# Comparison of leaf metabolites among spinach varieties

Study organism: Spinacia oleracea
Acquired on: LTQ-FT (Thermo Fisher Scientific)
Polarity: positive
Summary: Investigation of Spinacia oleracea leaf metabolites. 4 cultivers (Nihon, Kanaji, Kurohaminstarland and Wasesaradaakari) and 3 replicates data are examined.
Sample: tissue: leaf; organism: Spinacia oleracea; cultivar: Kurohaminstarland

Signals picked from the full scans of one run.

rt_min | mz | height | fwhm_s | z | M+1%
52.46 | 1123.740 | 4.1e3 | 33 | - | -
52.49 | 1126.687 | 1.2e4 | 48 | - | -
52.49 | 810.881 | 6.0e3 | 67 | 2 | 58
52.52 | 470.357 | 7.9e3 | 59 | - | -
52.56 | 667.607 | 1.4e4 | 178 | - | -
52.56 | 608.266 | 6.1e3 | 21 | - | -
52.56 | 117.590 | 6.0e3 | 37 | - | -
52.56 | 785.551 | 4.9e3 | 17 | - | -
52.59 | 1120.729 | 7.4e3 | 31 | - | -
52.59 | 189.019 | 6.6e3 | 43 | - | -
52.62 | 403.312 | 7.2e3 | 14 | - | -
52.62 | 236.185 | 4.7e3 | 14 | - | -
52.62 | 394.307 | 4.2e3 | 21 | - | -
52.65 | 699.596 | 6.6e3 | 36 | - | -
52.65 | 1139.579 | 3.4e3 | 12 | - | -
52.68 | 609.264 | 2.2e4 | 55 | - | -
52.68 | 765.534 | 5.2e3 | 16 | - | -
52.68 | 1219.780 | 4.3e3 | 12 | - | -
52.75 | 394.328 | 4.7e3 | 8 | - | -
52.78 | 188.021 | 4.0e3 | 24 | - | -
52.82 | 381.035 | 1.7e4 | 75 | - | -
52.82 | 610.268 | 5.9e3 | 64 | - | -
52.85 | 612.208 | 6.0e3 | 33 | - | -
52.89 | 610.211 | 5.2e3 | 52 | - | -
52.92 | 380.023 | 8.5e3 | 19 | - | -
52.92 | 810.399 | 7.3e3 | 17 | - | -
52.92 | 394.340 | 7.3e3 | 15 | - | -
52.92 | 236.185 | 6.6e3 | 28 | - | -
52.92 | 280.248 | 6.2e3 | 66 | - | -
52.92 | 561.841 | 5.0e3 | 16 | - | -
52.95 | 376.030 | 2.5e4 | 93 | - | -
52.95 | 570.325 | 6.7e3 | 17 | - | -
52.95 | 1132.737 | 5.6e3 | 19 | - | -
52.95 | 1114.728 | 4.7e3 | 27 | - | -
52.98 | 235.182 | 2.1e4 | 11 | - | -
52.98 | 382.029 | 1.4e4 | 60 | - | -
52.98 | 188.019 | 1.1e4 | 15 | - | -
52.98 | 727.363 | 6.8e3 | 31 | - | -
52.98 | 189.016 | 3.5e3 | 33 | - | -
53.04 | 811.920 | 7.3e3 | 49 | - | -
53.10 | 607.274 | 1.0e4 | 22 | 1 | 42
53.10 | 633.414 | 8.7e3 | 16 | - | -
53.10 | 610.304 | 3.3e3 | 12 | - | -
53.10 | 236.177 | 2.7e3 | 16 | - | -
53.13 | 639.402 | 1.8e4 | 23 | 1 | 38
53.13 | 655.376 | 9.0e3 | 23 | - | -
53.16 | 982.647 | 1.0e4 | 20 | - | -
53.19 | 1370.125 | 3.9e3 | 9 | - | -
53.22 | 1225.693 | 9.7e3 | 23 | 1 | 103
53.22 | 656.379 | 7.5e3 | 12 | - | -
53.22 | 784.570 | 4.3e3 | 10 | - | -
53.25 | 587.467 | 2.2e4 | 20 | - | -
53.25 | 616.407 | 2.1e4 | 18 | - | -
53.25 | 600.422 | 1.9e4 | 20 | - | -
53.25 | 299.705 | 1.7e4 | 20 | - | -
53.25 | 749.520 | 9.7e3 | 23 | - | -
53.25 | 1357.793 | 9.3e3 | 25 | - | -
53.25 | 188.019 | 8.5e3 | 14 | - | -
53.25 | 299.710 | 7.9e3 | 20 | - | -
53.25 | 299.701 | 7.7e3 | 12 | - | -
53.25 | 299.708 | 6.4e3 | 20 | - | -
53.25 | 1139.595 | 4.3e3 | 37 | - | -
53.28 | 767.550 | 4.3e4 | 27 | - | -
53.28 | 780.562 | 3.8e4 | 27 | 1 | 52
53.28 | 766.514 | 9.3e3 | 29 | 1 | 53
53.31 | 583.401 | 3.8e3 | 18 | - | -
53.31 | 377.050 | 3.3e3 | 18 | - | -
53.34 | 836.590 | 5.7e3 | 11 | - | -
53.34 | 766.562 | 4.7e3 | 22 | - | -
53.37 | 768.553 | 1.4e4 | 21 | - | -
53.37 | 588.469 | 7.2e3 | 20 | - | -
53.40 | 771.502 | 3.0e4 | 29 | 1 | 48
53.40 | 787.476 | 2.4e4 | 32 | 1 | 60
53.40 | 266.232 | 1.2e4 | 35 | - | -
53.40 | 833.474 | 9.9e3 | 20 | - | -
53.40 | 1358.799 | 7.5e3 | 23 | - | -
53.40 | 455.399 | 7.3e3 | 25 | - | -
53.40 | 1101.721 | 7.1e3 | 18 | - | -
53.40 | 280.248 | 6.4e3 | 46 | - | -
53.43 | 780.548 | 3.9e3 | 41 | - | -
53.46 | 378.046 | 4.5e3 | 80 | - | -
53.49 | 612.289 | 5.6e3 | 26 | - | -
53.49 | 1288.175 | 5.6e3 | 36 | - | -
53.53 | 378.030 | 2.0e4 | 73 | - | -
53.53 | 304.644 | 3.4e3 | 22 | - | -
53.59 | 565.404 | 2.2e4 | 13 | 1 | 49
53.59 | 266.232 | 9.8e3 | 11 | - | -
53.59 | 780.526 | 6.4e3 | 52 | 1 | 74
53.59 | 764.530 | 5.8e3 | 42 | - | -
53.59 | 189.018 | 5.7e3 | 37 | - | -
53.59 | 608.267 | 4.9e3 | 38 | - | -
53.59 | 601.436 | 3.5e3 | 11 | - | -
53.62 | 435.289 | 7.6e3 | 13 | - | -
53.62 | 541.280 | 6.0e3 | 13 | - | -
53.62 | 117.590 | 4.8e3 | 35 | - | -
53.65 | 600.397 | 9.5e3 | 22 | - | -
53.65 | 470.357 | 4.5e3 | 23 | - | -
53.65 | 188.021 | 3.9e3 | 22 | - | -
53.68 | 653.572 | 6.2e3 | 13 | - | -
53.68 | 692.582 | 5.5e3 | 13 | - | -
53.68 | 236.177 | 2.6e3 | 7 | - | -
53.71 | 570.325 | 5.6e3 | 33 | - | -
53.71 | 376.023 | 2.6e3 | 9 | - | -
53.74 | 266.232 | 1.1e4 | 15 | - | -
53.74 | 402.811 | 9.7e3 | 33 | - | -
53.74 | 188.020 | 8.5e3 | 28 | - | -
53.74 | 871.574 | 7.8e3 | 36 | - | -
53.74 | 1084.689 | 6.5e3 | 65 | - | -
53.74 | 1103.701 | 5.6e3 | 9 | - | -
53.74 | 610.304 | 3.1e3 | 13 | - | -
53.77 | 740.522 | 1.9e4 | 40 | - | -
53.77 | 249.181 | 8.7e3 | 32 | - | -
53.77 | 235.165 | 8.0e3 | 32 | - | -
53.77 | 1201.770 | 6.2e3 | 19 | - | -
53.77 | 811.381 | 3.3e3 | 18 | - | -
53.80 | 1123.711 | 7.2e3 | 30 | - | -
53.80 | 984.354 | 6.6e3 | 21 | - | -
53.80 | 758.569 | 6.2e3 | 30 | - | -
53.80 | 727.363 | 6.1e3 | 30 | - | -
53.80 | 784.618 | 3.6e3 | 17 | - | -
53.80 | 378.011 | 3.3e3 | 24 | - | -
53.83 | 1142.661 | 5.8e3 | 10 | - | -
53.83 | 1123.741 | 3.2e3 | 31 | - | -
53.87 | 553.596 | 8.9e3 | 19 | - | -
53.87 | 872.578 | 5.1e3 | 35 | - | -
53.90 | 379.038 | 3.7e4 | 30 | 1 | 8
53.90 | 811.921 | 7.3e3 | 23 | - | -
53.90 | 304.645 | 3.4e3 | 24 | - | -
53.90 | 784.559 | 3.1e3 | 19 | - | -
53.90 | 1139.602 | 2.7e3 | 16 | - | -
53.94 | 237.187 | 4.8e3 | 18 | - | -
53.94 | 813.457 | 4.1e3 | 8 | - | -
53.97 | 1125.623 | 3.3e3 | 24 | - | -
54.00 | 814.495 | 1.5e4 | 16 | - | -
54.00 | 188.019 | 1.0e4 | 27 | - | -
54.04 | 728.534 | 1.1e4 | 14 | 2 | 92
54.04 | 1198.180 | 8.9e3 | 8 | - | -
54.04 | 859.490 | 6.7e3 | 16 | - | -
54.04 | 394.350 | 4.6e3 | 18 | - | -
54.07 | 407.245 | 1.8e4 | 10 | - | -
54.07 | 379.032 | 2.7e3 | 35 | - | -
54.10 | 794.569 | 1.8e4 | 45 | - | -
54.10 | 235.183 | 1.6e4 | 8 | - | -
54.10 | 793.531 | 7.1e3 | 45 | - | -
54.10 | 394.337 | 3.1e3 | 16 | - | -
54.14 | 846.593 | 8.6e3 | 31 | - | -
54.14 | 713.575 | 3.0e3 | 16 | - | -
54.17 | 821.597 | 8.2e3 | 35 | - | -
54.21 | 892.616 | 1.3e4 | 21 | 1 | 61
54.21 | 601.425 | 1.1e4 | 12 | - | -
54.21 | 1214.780 | 9.0e3 | 37 | 1 | 76
54.21 | 860.608 | 7.1e3 | 23 | - | -
54.21 | 394.342 | 4.8e3 | 12 | - | -
54.21 | 795.572 | 4.3e3 | 27 | - | -
54.21 | 378.020 | 1.8e3 | 10 | - | -
54.24 | 876.620 | 1.4e4 | 27 | - | -
54.24 | 795.513 | 1.3e4 | 27 | - | -
54.24 | 235.165 | 5.6e3 | 25 | - | -
54.24 | 1103.703 | 4.1e3 | 23 | - | -
54.24 | 1115.731 | 3.5e3 | 29 | - | -
54.24 | 806.611 | 2.1e3 | 10 | - | -
54.28 | 862.605 | 3.3e4 | 29 | 1 | 60
54.28 | 1181.773 | 1.3e4 | 25 | 2 | 126
54.28 | 584.418 | 1.0e4 | 14 | - | -
54.28 | 565.404 | 1.0e4 | 14 | - | -
54.28 | 566.407 | 6.1e3 | 12 | - | -
54.28 | 613.502 | 5.0e3 | 25 | - | -
54.28 | 792.594 | 4.2e3 | 39 | - | -
54.28 | 792.499 | 3.3e3 | 25 | - | -
54.28 | 306.738 | 2.2e3 | 12 | - | -
54.31 | 407.245 | 3.3e4 | 27 | 2 | 63
54.31 | 236.184 | 3.0e4 | 21 | - | -
54.31 | 794.509 | 2.6e4 | 31 | 2 | 105
54.31 | 845.589 | 1.7e4 | 31 | - | -
54.31 | 820.594 | 1.5e4 | 33 | - | -
54.31 | 1150.567 | 1.3e4 | 31 | 1 | 59
54.31 | 859.604 | 1.3e4 | 23 | - | -
54.31 | 654.509 | 1.3e4 | 25 | - | -
54.31 | 613.465 | 1.3e4 | 25 | 1 | 47
54.31 | 381.035 | 1.0e4 | 12 | - | -
54.31 | 699.596 | 8.1e3 | 35 | - | -
54.31 | 595.472 | 5.8e3 | 17 | - | -
54.31 | 1146.754 | 4.8e3 | 16 | 1 | 106
54.34 | 1009.709 | 9.0e3 | 25 | 1 | 66
54.34 | 877.623 | 6.7e3 | 25 | - | -
54.34 | 306.742 | 5.7e3 | 23 | - | -
54.34 | 335.258 | 5.4e3 | 12 | - | -
54.34 | 757.525 | 5.3e3 | 21 | - | -
54.34 | 796.014 | 5.1e3 | 27 | - | -
54.34 | 775.503 | 3.4e3 | 31 | - | -
54.34 | 396.276 | 2.6e3 | 14 | - | -
54.38 | 1132.738 | 1.3e4 | 37 | 1 | 76
54.38 | 793.550 | 6.5e3 | 8 | - | -
54.38 | 306.745 | 2.1e3 | 17 | - | -
54.41 | 1383.808 | 2.3e4 | 39 | 1 | 79
54.41 | 1495.700 | 6.3e3 | 14 | - | -
54.41 | 408.248 | 3.4e3 | 23 | - | -
54.45 | 833.590 | 5.1e3 | 37 | - | -
54.45 | 793.584 | 5.0e3 | 19 | - | -
54.48 | 792.528 | 1.9e4 | 43 | - | -
